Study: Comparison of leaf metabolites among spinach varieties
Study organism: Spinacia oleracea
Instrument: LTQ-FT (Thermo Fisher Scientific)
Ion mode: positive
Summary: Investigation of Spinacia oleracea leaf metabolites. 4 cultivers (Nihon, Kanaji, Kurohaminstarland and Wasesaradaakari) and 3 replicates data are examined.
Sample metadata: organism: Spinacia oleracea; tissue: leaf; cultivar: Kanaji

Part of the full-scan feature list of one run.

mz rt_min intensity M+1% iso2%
1125.683 38.61 7.9e3 - -
741.525 38.65 2.6e4 - -
376.044 38.65 1.3e4 - -
304.636 38.65 4.5e3 - -
142.097 38.68 2.2e4 - -
249.206 38.68 1.5e4 - -
740.493 38.68 5.7e3 - -
377.041 38.71 3.9e4 - -
609.262 38.71 1.3e4 - -
518.324 38.74 5.6e3 - -
1133.740 38.77 9.6e3 - -
280.248 38.77 9.0e3 - -
810.433 38.77 8.8e3 - -
236.184 38.81 3.7e4 - -
810.448 38.81 6.3e3 - -
541.281 38.84 2.2e4 - -
737.509 38.84 5.3e3 - -
932.580 38.84 4.7e3 - -
387.722 38.87 8.5e3 - -
540.620 38.87 5.7e3 - -
198.185 38.90 7.6e3 - -
609.264 38.97 1.6e4 - -
553.595 38.97 8.8e3 - -
415.197 38.97 7.2e3 - -
608.267 38.97 6.7e3 - -
736.520 38.97 4.3e3 - -
266.232 39.00 3.8e4 - -
253.086 39.00 2.5e4 - -
235.165 39.00 7.8e3 - -
540.933 39.04 6.7e3 - -
249.206 39.07 1.4e4 - -
143.118 39.10 8.3e3 - -
380.037 39.10 7.0e3 - -
843.454 39.10 5.9e3 - -
736.505 39.16 1.1e4 - -
758.538 39.16 6.1e3 - -
142.097 39.19 2.1e4 - -
553.261 39.19 6.5e3 - -
737.479 39.19 6.0e3 - -
916.606 39.22 8.8e3 - -
1103.701 39.29 1.1e4 - -
1102.818 39.32 4.3e4 - -
810.899 39.32 1.6e4 - -
1103.318 39.36 2.6e4 - -
142.097 39.36 2.4e4 - -
1470.421 39.36 1.4e4 - -
394.337 39.36 1.2e4 - -
1102.566 39.40 3.4e4 120 -
376.029 39.40 1.9e4 - -
266.232 39.43 3.3e4 - -
915.604 39.43 1.6e4 - -
236.184 39.46 3.6e4 - -
609.263 39.46 1.4e4 - -
249.206 39.50 1.5e4 - -
736.505 39.50 8.9e3 - -
142.097 39.53 2.4e4 - -
551.350 39.56 8.8e3 - -
570.325 39.56 7.6e3 - -
483.271 39.60 2.5e4 27 -
500.298 39.60 1.8e4 - -
376.042 39.60 1.7e4 - -
638.439 39.62 1.0e4 - -
540.955 39.62 5.4e3 - -
609.263 39.65 1.6e4 - -
621.270 39.65 1.0e4 - -
672.416 39.68 3.4e4 - -
655.389 39.68 3.0e4 - -
299.705 39.68 1.3e4 - -
284.331 39.74 1.5e4 - -
737.465 39.77 5.8e3 - -
736.519 39.79 4.4e3 - -
188.017 39.79 3.9e3 - -
377.041 39.82 4.5e4 - -
188.019 39.82 8.6e3 - -
540.600 39.82 7.1e3 - -
540.620 39.82 5.7e3 - -
377.037 39.85 5.6e3 - -
1133.740 39.88 1.0e4 - -
1103.701 39.88 8.3e3 - -
189.017 39.92 6.3e3 - -
235.182 39.95 1.7e4 - -
793.399 39.95 1.4e4 - -
439.357 39.95 9.6e3 - -
1495.729 39.95 9.6e3 - -
745.556 39.95 8.8e3 - -
391.284 39.95 6.3e3 - -
810.447 39.95 5.0e3 - -
758.537 39.95 4.8e3 - -
447.250 39.98 1.3e4 - -
394.320 39.98 9.7e3 - -
754.553 39.98 6.7e3 - -
343.266 40.02 6.6e3 - -
249.206 40.05 1.5e4 - -
609.264 40.05 1.5e4 - -
539.628 40.05 8.9e3 - -
810.900 40.09 2.1e4 - -
742.528 40.09 6.7e3 - -
783.572 40.09 5.8e3 - -
280.248 40.12 7.6e3 - -
304.636 40.12 4.5e3 - -
609.263 40.15 1.7e4 - -
551.352 40.15 7.4e3 - -
540.620 40.15 7.2e3 - -
934.638 40.15 6.0e3 - -
236.186 40.15 3.8e3 - -
446.253 40.18 4.7e4 - -
338.341 40.18 1.2e4 - -
650.388 40.21 2.0e4 - -
934.544 40.24 4.3e4 - -
432.227 40.24 2.3e4 - -
502.280 40.24 2.3e4 - -
415.201 40.24 2.0e4 - -
142.097 40.24 1.9e4 - -
299.149 40.24 1.8e4 - -
304.641 40.24 1.0e4 - -
516.295 40.27 2.6e4 - -
867.372 40.27 2.5e4 - -
1017.516 40.27 2.0e4 87 -
520.347 40.27 1.9e4 - -
520.328 40.27 1.6e4 - -
447.257 40.27 1.4e4 - -
453.167 40.27 8.7e3 - -
520.353 40.27 5.9e3 - -
649.384 40.30 3.5e4 - -
794.235 40.30 1.5e4 - -
753.551 40.30 1.4e4 - -
460.269 40.30 1.2e4 - -
792.204 40.30 6.3e3 - -
266.232 40.33 3.1e4 - -
1124.680 40.33 2.8e4 - -
359.076 40.33 8.4e3 - -
380.037 40.33 6.9e3 - -
380.023 40.33 6.5e3 - -
933.582 40.33 4.8e3 - -
1431.449 40.39 8.6e3 - -
1073.837 40.42 1.2e4 - -
143.118 40.42 8.1e3 - -
515.321 40.45 4.7e4 25 -
188.019 40.45 8.6e3 - -
784.476 40.45 8.2e3 - -
497.310 40.49 2.6e4 - -
540.600 40.49 4.3e3 - -
540.955 40.52 4.8e3 - -
379.038 40.55 3.0e4 - -
810.448 40.55 5.6e3 - -
142.097 40.59 1.8e4 - -
1074.338 40.59 9.9e3 - -
1103.699 40.66 6.9e3 - -
736.462 40.66 6.1e3 - -
714.478 40.66 5.2e3 - -
327.271 40.66 4.6e3 - -
188.019 40.69 8.0e3 - -
592.501 40.69 6.3e3 - -
745.558 40.69 5.4e3 - -
338.341 40.73 1.8e4 - -
539.624 40.73 9.6e3 - -
766.537 40.73 8.2e3 - -
540.599 40.73 7.5e3 - -
758.538 40.73 5.3e3 - -
469.353 40.76 4.4e4 41 -
236.184 40.76 4.1e4 - -
811.919 40.76 2.4e4 - -
235.182 40.76 1.6e4 25 -
280.248 40.76 1.0e4 - -
551.351 40.76 8.3e3 - -
610.210 40.76 8.1e3 - -
610.268 40.76 7.0e3 - -
810.448 40.76 6.5e3 - -
415.197 40.80 5.3e3 - -
812.417 40.83 7.9e3 - -
338.341 40.87 1.6e4 - -
591.498 40.87 1.4e4 - -
377.046 40.87 5.4e3 - -
378.026 40.90 1.6e4 - -
378.031 40.93 1.9e4 - -
810.432 40.93 8.6e3 - -
142.097 40.97 1.8e4 - -
520.325 40.97 1.3e4 - -
143.118 40.97 6.9e3 - -
1139.650 41.00 1.9e4 77 -
1074.088 41.00 1.3e4 - -
1133.740 41.00 7.9e3 - -
540.621 41.00 6.6e3 - -
405.209 41.00 4.3e3 - -
553.277 41.03 1.0e4 - -
1123.593 41.06 1.7e4 - -
810.950 41.06 5.2e3 - -
515.309 41.09 1.1e4 - -
235.165 41.09 6.3e3 - -
380.038 41.09 4.3e3 - -
1125.682 41.12 1.0e4 - -
932.582 41.12 5.5e3 - -
188.019 41.16 7.5e3 - -
394.329 41.16 7.5e3 - -
1159.658 41.19 1.7e4 210 -
758.537 41.19 5.0e3 - -
810.398 41.23 1.9e4 - -
266.232 41.26 2.6e4 - -
755.542 41.26 8.4e3 - -
610.301 41.28 8.0e3 - -
